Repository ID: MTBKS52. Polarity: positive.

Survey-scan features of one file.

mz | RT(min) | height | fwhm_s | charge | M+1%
443.340 | 17.27 | 4.4e1 | 6 | - | -
761.593 | 17.27 | 2.0e1 | 5 | - | -
796.594 | 17.27 | 1.4e1 | 4 | - | -
756.611 | 17.27 | 1.3e1 | 6 | - | -
644.613 | 17.28 | 4.8e1 | 5 | - | -
686.649 | 17.28 | 4.5e1 | 6 | - | -
672.650 | 17.28 | 4.4e1 | 7 | - | -
627.563 | 17.28 | 3.6e1 | 9 | - | -
341.270 | 17.28 | 1.8e1 | 8 | - | -
760.756 | 17.28 | 1.3e1 | 4 | - | -
577.541 | 17.28 | 4.8e1 | 7 | - | -
637.646 | 17.28 | 4.3e1 | 7 | - | -
567.567 | 17.28 | 3.9e1 | 5 | - | -
691.530 | 17.28 | 3.3e1 | 5 | - | -
557.480 | 17.28 | 2.8e1 | 5 | - | -
112.088 | 17.28 | 2.0e1 | 4 | - | -
854.478 | 17.28 | 1.9e1 | 6 | - | -
801.550 | 17.28 | 1.8e1 | 5 | - | -
355.289 | 17.28 | 1.8e1 | 6 | - | -
331.219 | 17.28 | 1.7e1 | 5 | - | -
261.133 | 17.28 | 1.5e1 | 5 | - | -
894.481 | 17.28 | 1.2e1 | 3 | - | -
124.092 | 17.28 | 1.0e1 | 3 | - | -
548.513 | 17.29 | 4.6e1 | 4 | - | -
520.478 | 17.29 | 3.4e1 | 9 | - | -
399.322 | 17.29 | 3.4e1 | 8 | - | -
525.514 | 17.29 | 3.1e1 | 10 | - | -
546.498 | 17.29 | 3.0e1 | 6 | - | -
639.559 | 17.29 | 2.9e1 | 4 | - | -
698.229 | 17.29 | 1.7e1 | 3 | - | -
704.688 | 17.30 | 4.8e1 | 5 | - | -
577.548 | 17.30 | 4.4e1 | 13 | - | -
565.547 | 17.30 | 4.3e1 | 7 | - | -
665.656 | 17.30 | 4.2e1 | 4 | - | -
546.512 | 17.30 | 3.2e1 | 6 | - | -
559.500 | 17.30 | 2.9e1 | 6 | - | -
429.325 | 17.30 | 2.6e1 | 4 | - | -
480.456 | 17.30 | 2.3e1 | 4 | - | -
621.440 | 17.30 | 2.2e1 | 3 | - | -
644.598 | 17.31 | 4.9e1 | 5 | - | -
601.542 | 17.31 | 3.6e1 | 3 | - | -
611.629 | 17.31 | 3.6e1 | 8 | - | -
687.658 | 17.31 | 2.5e1 | 4 | - | -
561.515 | 17.32 | 3.9e1 | 3 | - | -
600.546 | 17.32 | 3.7e1 | 7 | - | -
670.621 | 17.32 | 3.5e1 | 6 | - | -
487.376 | 17.32 | 3.4e1 | 6 | - | -
584.605 | 17.32 | 3.3e1 | 4 | - | -
598.535 | 17.32 | 3.0e1 | 6 | - | -
545.478 | 17.32 | 3.0e1 | 6 | - | -
626.569 | 17.32 | 2.6e1 | 4 | - | -
685.443 | 17.33 | 4.9e1 | 4 | - | -
615.559 | 17.33 | 4.4e1 | 5 | - | -
691.516 | 17.33 | 3.8e1 | 4 | - | -
675.647 | 17.33 | 3.3e1 | 5 | - | -
217.108 | 17.33 | 2.8e1 | 7 | - | -
528.434 | 17.33 | 2.6e1 | 8 | - | -
371.281 | 17.33 | 2.6e1 | 5 | - | -
748.741 | 17.33 | 2.3e1 | 6 | - | -
491.431 | 17.33 | 1.5e1 | 3 | - | -
548.521 | 17.34 | 4.4e1 | 17 | - | -
673.626 | 17.34 | 3.2e1 | 8 | - | -
532.489 | 17.34 | 2.4e1 | 6 | - | -
494.465 | 17.34 | 2.3e1 | 5 | - | -
612.661 | 17.34 | 2.0e1 | 3 | - | -
533.371 | 17.34 | 1.8e1 | 6 | - | -
424.375 | 17.34 | 1.5e1 | 8 | - | -
672.632 | 17.34 | 4.9e1 | 8 | - | -
635.633 | 17.34 | 4.7e1 | 3 | - | -
560.521 | 17.34 | 4.2e1 | 12 | - | -
696.661 | 17.34 | 3.4e1 | 11 | - | -
512.519 | 17.34 | 3.1e1 | 8 | - | -
712.671 | 17.34 | 2.4e1 | 4 | - | -
770.588 | 17.34 | 2.3e1 | 4 | - | -
611.518 | 17.34 | 1.6e1 | 4 | - | -
366.323 | 17.34 | 1.6e1 | 5 | - | -
711.676 | 17.34 | 1.6e1 | 5 | - | -
547.505 | 17.35 | 3.3e1 | 2 | - | -
715.654 | 17.35 | 2.8e1 | 6 | - | -
158.970 | 17.35 | 1.8e1 | 11 | - | -
226.954 | 17.35 | 1.3e1 | 3 | - | -
105.960 | 17.35 | 1.1e1 | 5 | - | -
589.548 | 17.36 | 4.8e1 | 9 | - | -
534.511 | 17.36 | 4.6e1 | 13 | - | -
182.194 | 17.36 | 4.5e1 | 4 | - | -
645.602 | 17.36 | 4.2e1 | 4 | - | -
575.535 | 17.36 | 4.0e1 | 16 | - | -
587.525 | 17.36 | 3.9e1 | 7 | - | -
533.491 | 17.36 | 3.0e1 | 6 | - | -
217.111 | 17.36 | 2.7e1 | 6 | - | -
498.512 | 17.36 | 2.6e1 | 4 | - | -
742.495 | 17.36 | 1.8e1 | 4 | - | -
129.992 | 17.36 | 1.8e1 | 5 | - | -
500.518 | 17.36 | 1.7e1 | 4 | - | -
516.453 | 17.36 | 1.3e1 | 4 | - | -
414.274 | 17.36 | 1.1e1 | 8 | - | -
609.618 | 17.37 | 5.0e1 | 6 | - | -
704.699 | 17.37 | 4.1e1 | 5 | - | -
643.593 | 17.37 | 3.5e1 | 13 | - | -
535.500 | 17.37 | 3.4e1 | 7 | - | -
385.300 | 17.37 | 3.4e1 | 6 | - | -
112.092 | 17.37 | 2.0e1 | 5 | - | -
366.330 | 17.37 | 1.4e1 | 8 | - | -
586.530 | 17.38 | 4.6e1 | 14 | - | -
663.649 | 17.38 | 4.2e1 | 7 | - | -
686.658 | 17.38 | 3.9e1 | 3 | - | -
663.479 | 17.38 | 3.8e1 | 4 | - | -
539.536 | 17.38 | 3.5e1 | 10 | - | -
413.282 | 17.38 | 3.4e1 | 15 | - | -
506.469 | 17.38 | 2.0e1 | 4 | - | -
265.976 | 17.38 | 1.8e1 | 14 | - | -
676.669 | 17.39 | 5.1e1 | 9 | - | -
509.492 | 17.39 | 2.1e1 | 6 | - | -
623.531 | 17.39 | 1.9e1 | 5 | - | -
147.937 | 17.39 | 1.6e1 | 8 | - | -
658.623 | 17.39 | 4.9e1 | 3 | - | -
629.577 | 17.39 | 4.3e1 | 8 | - | -
702.680 | 17.39 | 4.2e1 | 10 | - | -
574.545 | 17.39 | 4.0e1 | 3 | - | -
528.551 | 17.39 | 2.8e1 | 5 | - | -
544.496 | 17.39 | 2.2e1 | 9 | - | -
518.465 | 17.39 | 1.9e1 | 4 | - | -
507.466 | 17.39 | 1.6e1 | 4 | - | -
407.351 | 17.39 | 1.1e1 | 4 | - | -
563.543 | 17.40 | 4.4e1 | 6 | - | -
700.676 | 17.40 | 3.4e1 | 7 | - | -
102.093 | 17.40 | 2.4e1 | 8 | - | -
639.574 | 17.40 | 1.9e1 | 5 | - | -
673.645 | 17.41 | 3.1e1 | 8 | - | -
496.496 | 17.41 | 2.5e1 | 6 | - | -
498.507 | 17.41 | 2.4e1 | 9 | - | -
598.631 | 17.41 | 2.4e1 | 4 | - | -
505.451 | 17.41 | 2.0e1 | 7 | - | -
680.684 | 17.42 | 5.3e1 | 5 | - | -
764.531 | 17.42 | 5.0e1 | 4 | - | -
593.582 | 17.42 | 4.9e1 | 17 | - | -
627.569 | 17.42 | 3.3e1 | 5 | - | -
562.544 | 17.43 | 5.1e1 | 8 | - | -
537.524 | 17.43 | 3.0e1 | 14 | - | -
539.531 | 17.43 | 3.0e1 | 10 | - | -
639.665 | 17.43 | 2.6e1 | 5 | - | -
730.721 | 17.43 | 2.5e1 | 4 | - | -
654.606 | 17.44 | 4.2e1 | 5 | - | -
661.653 | 17.44 | 3.5e1 | 4 | - | -
881.499 | 17.44 | 2.9e1 | 4 | - | -
521.494 | 17.44 | 2.5e1 | 5 | - | -
854.583 | 17.45 | 5.2e1 | 2 | - | -
844.534 | 17.45 | 4.1e1 | 3 | - | -
1547.020 | 17.45 | 3.9e1 | 3 | - | -
649.639 | 17.45 | 3.9e1 | 3 | - | -
1740.999 | 17.45 | 2.0e1 | 3 | - | -
713.650 | 17.45 | 1.8e1 | 5 | - | -
700.479 | 17.45 | 5.3e1 | 2 | - | -
781.526 | 17.45 | 4.9e1 | 4 | - | -
1506.978 | 17.45 | 3.4e1 | 2 | - | -
720.462 | 17.45 | 3.1e1 | 2 | - | -
529.411 | 17.45 | 3.0e1 | 4 | - | -
746.438 | 17.45 | 2.9e1 | 3 | - | -
103.958 | 17.46 | 2.2e1 | 6 | - | -
1527.970 | 17.46 | 2.0e1 | 3 | - | -
494.474 | 17.46 | 1.7e1 | 6 | - | -
527.554 | 17.46 | 1.3e1 | 4 | - | -
764.544 | 17.47 | 4.7e1 | 11 | - | -
677.689 | 17.47 | 3.1e1 | 4 | - | -
496.486 | 17.47 | 2.6e1 | 5 | - | -
587.543 | 17.47 | 2.6e1 | 3 | - | -
688.672 | 17.48 | 4.6e1 | 4 | - | -
559.500 | 17.48 | 2.6e1 | 5 | - | -
657.625 | 17.48 | 2.5e1 | 4 | - | -
509.493 | 17.48 | 2.3e1 | 6 | - | -
484.489 | 17.48 | 1.7e1 | 6 | - | -
663.663 | 17.49 | 4.5e1 | 4 | - | -
551.544 | 17.49 | 3.7e1 | 8 | - | -
652.688 | 17.49 | 3.6e1 | 4 | - | -
612.644 | 17.49 | 2.9e1 | 4 | - | -
712.667 | 17.49 | 2.7e1 | 9 | - | -
512.520 | 17.49 | 2.6e1 | 3 | - | -
532.487 | 17.49 | 2.5e1 | 5 | - | -
569.585 | 17.49 | 2.3e1 | 9 | - | -
484.405 | 17.49 | 2.2e1 | 9 | - | -
687.674 | 17.49 | 2.1e1 | 6 | - | -
527.443 | 17.49 | 1.3e1 | 5 | - | -
607.606 | 17.50 | 5.0e1 | 4 | - | -
565.558 | 17.50 | 4.7e1 | 12 | - | -
563.532 | 17.50 | 4.4e1 | 9 | - | -
526.542 | 17.50 | 3.6e1 | 5 | - | -
573.507 | 17.50 | 3.4e1 | 8 | - | -
523.500 | 17.50 | 3.2e1 | 7 | - | -
546.503 | 17.50 | 3.0e1 | 8 | - | -
112.094 | 17.50 | 2.1e1 | 4 | - | -
556.465 | 17.50 | 2.0e1 | 4 | - | -
261.140 | 17.50 | 1.9e1 | 7 | - | -
661.481 | 17.50 | 4.7e1 | 5 | - | -
628.583 | 17.50 | 4.2e1 | 5 | - | -
339.348 | 17.50 | 2.3e1 | 4 | - | -
327.258 | 17.50 | 1.6e1 | 6 | - | -
760.762 | 17.50 | 1.2e1 | 4 | - | -
589.551 | 17.51 | 5.2e1 | 15 | - | -
554.568 | 17.51 | 5.2e1 | 8 | - | -
583.597 | 17.51 | 3.8e1 | 9 | - | -
561.519 | 17.51 | 3.7e1 | 3 | - | -
584.618 | 17.51 | 3.4e1 | 6 | - | -
657.610 | 17.51 | 3.3e1 | 10 | - | -
445.314 | 17.51 | 3.0e1 | 6 | - | -
961.592 | 17.51 | 2.6e1 | 5 | 1 | 65
623.634 | 17.52 | 5.0e1 | 11 | - | -
635.630 | 17.52 | 4.6e1 | 4 | - | -
619.595 | 17.52 | 4.3e1 | 2 | - | -
401.294 | 17.52 | 3.9e1 | 5 | - | -
534.500 | 17.52 | 3.4e1 | 7 | - | -
599.535 | 17.52 | 3.1e1 | 8 | - | -
602.559 | 17.53 | 5.1e1 | 9 | - | -
579.564 | 17.53 | 5.0e1 | 5 | - | -
626.577 | 17.53 | 4.0e1 | 6 | - | -
112.089 | 17.53 | 2.5e1 | 10 | - | -
406.340 | 17.53 | 2.4e1 | 7 | - | -
570.469 | 17.53 | 1.8e1 | 3 | - | -
853.457 | 17.53 | 1.6e1 | 5 | - | -
491.426 | 17.53 | 1.6e1 | 7 | - | -
527.545 | 17.53 | 1.6e1 | 3 | - | -
601.544 | 17.54 | 4.3e1 | 9 | - | -
659.614 | 17.54 | 3.7e1 | 3 | - | -
146.983 | 17.54 | 3.5e1 | 4 | - | -
627.557 | 17.54 | 3.3e1 | 8 | - | -
313.247 | 17.54 | 3.3e1 | 6 | - | -
570.599 | 17.54 | 3.1e1 | 5 | - | -
399.308 | 17.54 | 2.7e1 | 7 | - | -
669.605 | 17.54 | 2.5e1 | 6 | - | -
507.465 | 17.54 | 2.4e1 | 6 | - | -
533.489 | 17.54 | 2.1e1 | 5 | - | -
676.678 | 17.55 | 5.2e1 | 7 | - | -
621.618 | 17.55 | 5.2e1 | 7 | - | -
577.545 | 17.55 | 4.9e1 | 17 | - | -
595.602 | 17.55 | 4.3e1 | 12 | - | -
506.471 | 17.55 | 2.4e1 | 12 | - | -
545.480 | 17.55 | 2.4e1 | 5 | - | -
531.470 | 17.55 | 2.3e1 | 2 | - | -
640.682 | 17.55 | 2.0e1 | 4 | - | -
487.374 | 17.55 | 1.9e1 | 3 | - | -
182.195 | 17.56 | 4.9e1 | 11 | - | -
666.693 | 17.56 | 4.7e1 | 4 | - | -
603.563 | 17.56 | 4.6e1 | 6 | - | -
645.614 | 17.56 | 4.1e1 | 3 | - | -
688.673 | 17.56 | 3.8e1 | 2 | - | -
443.335 | 17.56 | 3.3e1 | 10 | - | -
656.622 | 17.56 | 3.1e1 | 5 | - | -
671.624 | 17.56 | 3.0e1 | 7 | - | -
496.491 | 17.56 | 2.9e1 | 9 | - | -
542.575 | 17.56 | 2.5e1 | 4 | - | -
664.458 | 17.56 | 2.3e1 | 5 | - | -
621.422 | 17.56 | 2.2e1 | 5 | - | -
495.474 | 17.56 | 1.7e1 | 4 | - | -
457.344 | 17.56 | 1.4e1 | 4 | - | -
563.542 | 17.56 | 4.1e1 | 5 | - | -
586.539 | 17.56 | 3.5e1 | 5 | - | -
643.586 | 17.56 | 3.5e1 | 5 | - | -
698.665 | 17.56 | 2.6e1 | 5 | - | -
541.564 | 17.56 | 2.1e1 | 4 | - | -
385.295 | 17.57 | 3.7e1 | 6 | - | -
413.274 | 17.57 | 3.3e1 | 5 | - | -
102.128 | 17.57 | 3.2e1 | 7 | - | -
508.491 | 17.57 | 2.7e1 | 6 | - | -
482.480 | 17.57 | 2.0e1 | 6 | - | -
401.290 | 17.58 | 4.6e1 | 14 | - | -
510.513 | 17.58 | 2.6e1 | 4 | - | -
559.502 | 17.58 | 2.5e1 | 4 | - | -
763.549 | 17.58 | 2.5e1 | 12 | - | -
742.735 | 17.58 | 2.0e1 | 3 | - | -
747.756 | 17.58 | 1.6e1 | 4 | - | -
102.131 | 17.59 | 3.9e1 | 43 | - | -
571.506 | 17.59 | 3.4e1 | 3 | - | -
217.110 | 17.59 | 3.0e1 | 15 | - | -
547.507 | 17.59 | 2.8e1 | 5 | - | -
939.626 | 17.59 | 1.7e1 | 8 | - | -
672.647 | 17.60 | 4.8e1 | 12 | - | -
145.989 | 17.60 | 4.3e1 | 2 | - | -
678.698 | 17.60 | 4.1e1 | 4 | - | -
561.514 | 17.60 | 3.5e1 | 5 | - | -
313.236 | 17.60 | 3.2e1 | 5 | - | -
587.536 | 17.60 | 3.1e1 | 6 | - | -
537.529 | 17.60 | 2.9e1 | 4 | - | -
527.537 | 17.60 | 1.8e1 | 4 | - | -
691.523 | 17.60 | 1.8e1 | 5 | - | -
514.540 | 17.60 | 1.7e1 | 7 | - | -
795.555 | 17.60 | 1.4e1 | 4 | - | -
413.280 | 17.61 | 3.2e1 | 7 | - | -
129.992 | 17.61 | 3.2e1 | 15 | - | -
685.454 | 17.61 | 3.1e1 | 6 | - | -
689.562 | 17.61 | 2.9e1 | 5 | - | -
667.698 | 17.61 | 2.0e1 | 4 | - | -
556.472 | 17.61 | 2.0e1 | 3 | - | -
505.458 | 17.61 | 1.9e1 | 9 | - | -
549.521 | 17.61 | 3.6e1 | 6 | - | -
765.572 | 17.61 | 2.5e1 | 3 | - | -
701.676 | 17.61 | 2.5e1 | 4 | - | -
611.644 | 17.61 | 2.5e1 | 6 | - | -
523.512 | 17.61 | 2.0e1 | 4 | - | -
371.277 | 17.61 | 1.8e1 | 6 | - | -
304.980 | 17.61 | 1.8e1 | 6 | - | -
470.461 | 17.61 | 1.3e1 | 5 | - | -
331.216 | 17.61 | 1.2e1 | 3 | - | -
575.530 | 17.62 | 4.6e1 | 5 | - | -
675.651 | 17.62 | 4.0e1 | 4 | - | -
751.535 | 17.62 | 4.0e1 | 5 | - | -
659.627 | 17.62 | 3.5e1 | 7 | - | -
510.504 | 17.62 | 3.3e1 | 7 | - | -
716.703 | 17.62 | 3.0e1 | 4 | - | -
129.990 | 17.62 | 2.8e1 | 6 | - | -
521.478 | 17.62 | 2.2e1 | 4 | - | -
529.440 | 17.62 | 1.8e1 | 3 | - | -
499.403 | 17.62 | 1.5e1 | 6 | - | -
750.528 | 17.63 | 4.6e1 | 4 | - | -
603.560 | 17.63 | 4.4e1 | 3 | - | -
574.536 | 17.63 | 3.6e1 | 9 | - | -
600.545 | 17.63 | 3.5e1 | 4 | - | -
281.943 | 17.63 | 1.2e1 | 3 | - | -
631.586 | 17.64 | 4.4e1 | 5 | - | -
158.968 | 17.64 | 4.3e1 | 13 | - | -
613.549 | 17.64 | 3.8e1 | 8 | - | -
684.642 | 17.64 | 3.3e1 | 7 | - | -
430.920 | 17.64 | 3.0e1 | 6 | - | -
539.529 | 17.64 | 2.7e1 | 5 | - | -
738.703 | 17.64 | 2.3e1 | 4 | - | -
518.473 | 17.64 | 2.1e1 | 3 | - | -
759.613 | 17.64 | 1.5e1 | 5 | - | -
638.652 | 17.65 | 5.2e1 | 7 | - | -
686.653 | 17.65 | 4.7e1 | 5 | - | -
430.925 | 17.65 | 3.3e1 | 4 | - | -
765.538 | 17.65 | 2.6e1 | 5 | - | -
542.573 | 17.65 | 2.4e1 | 3 | - | -
748.753 | 17.65 | 2.4e1 | 5 | - | -
469.939 | 17.65 | 2.2e1 | 3 | - | -
492.455 | 17.65 | 1.9e1 | 7 | - | -
744.493 | 17.65 | 1.5e1 | 3 | - | -
706.723 | 17.66 | 4.7e1 | 7 | - | -
567.561 | 17.66 | 3.6e1 | 5 | - | -
696.672 | 17.66 | 3.3e1 | 5 | - | -
726.674 | 17.66 | 2.6e1 | 5 | - | -
508.483 | 17.66 | 2.1e1 | 3 | - | -
696.657 | 17.67 | 3.9e1 | 10 | - | -
553.555 | 17.67 | 3.9e1 | 4 | - | -
557.483 | 17.67 | 2.7e1 | 5 | - | -
744.714 | 17.67 | 2.6e1 | 4 | - | -
763.531 | 17.67 | 2.2e1 | 6 | - | -
661.645 | 17.67 | 4.5e1 | 4 | - | -
750.538 | 17.67 | 4.5e1 | 7 | - | -
559.493 | 17.67 | 3.5e1 | 6 | - | -
730.716 | 17.67 | 3.0e1 | 4 | - | -
533.486 | 17.67 | 2.5e1 | 8 | - | -
273.172 | 17.67 | 1.8e1 | 3 | - | -
575.535 | 17.68 | 4.4e1 | 5 | - | -
563.532 | 17.68 | 4.2e1 | 7 | - | -
728.680 | 17.69 | 2.7e1 | 3 | - | -
507.476 | 17.69 | 2.5e1 | 4 | - | -
519.464 | 17.69 | 2.3e1 | 5 | - | -
380.340 | 17.69 | 1.4e1 | 4 | - | -
573.505 | 17.70 | 3.8e1 | 9 | - | -
537.516 | 17.70 | 3.6e1 | 10 | - | -
673.650 | 17.70 | 3.0e1 | 3 | - | -
520.483 | 17.70 | 2.9e1 | 4 | - | -
468.447 | 17.70 | 2.3e1 | 3 | - | -
528.570 | 17.70 | 1.9e1 | 6 | - | -
565.549 | 17.71 | 5.1e1 | 16 | - | -
684.632 | 17.71 | 3.6e1 | 4 | - | -
445.329 | 17.71 | 3.1e1 | 10 | - | -
685.635 | 17.71 | 3.1e1 | 6 | - | -
655.577 | 17.71 | 2.7e1 | 5 | - | -
519.471 | 17.71 | 2.7e1 | 12 | - | -
570.599 | 17.71 | 2.7e1 | 6 | - | -
709.658 | 17.71 | 2.6e1 | 7 | - | -
509.483 | 17.71 | 2.4e1 | 4 | - | -
530.460 | 17.71 | 1.9e1 | 8 | - | -
536.524 | 17.72 | 5.0e1 | 19 | - | -
551.538 | 17.72 | 4.9e1 | 5 | - | -
563.542 | 17.72 | 4.5e1 | 5 | - | -
534.502 | 17.72 | 4.4e1 | 4 | - | -
508.491 | 17.72 | 3.0e1 | 6 | - | -
663.492 | 17.72 | 2.2e1 | 3 | - | -
366.325 | 17.72 | 1.8e1 | 7 | - | -
491.439 | 17.72 | 1.4e1 | 6 | - | -
588.546 | 17.72 | 5.1e1 | 6 | - | -
512.514 | 17.72 | 3.0e1 | 5 | - | -
765.527 | 17.72 | 2.3e1 | 5 | - | -
467.437 | 17.72 | 1.5e1 | 7 | - | -
524.520 | 17.73 | 5.2e1 | 9 | - | -
614.559 | 17.73 | 5.2e1 | 7 | - | -
656.617 | 17.73 | 3.9e1 | 4 | - | -
547.506 | 17.73 | 3.5e1 | 7 | - | -
517.460 | 17.73 | 2.4e1 | 6 | - | -
584.611 | 17.73 | 2.3e1 | 5 | - | -
327.249 | 17.73 | 1.6e1 | 5 | - | -
500.535 | 17.73 | 1.4e1 | 4 | - | -
615.561 | 17.74 | 4.9e1 | 6 | - | -
574.530 | 17.74 | 4.8e1 | 4 | - | -
659.610 | 17.74 | 4.4e1 | 8 | - | -
561.517 | 17.74 | 3.6e1 | 5 | - | -
357.272 | 17.74 | 3.4e1 | 9 | - | -
406.334 | 17.74 | 3.0e1 | 5 | - | -
667.693 | 17.74 | 3.0e1 | 4 | - | -
960.584 | 17.74 | 2.6e1 | 4 | - | -
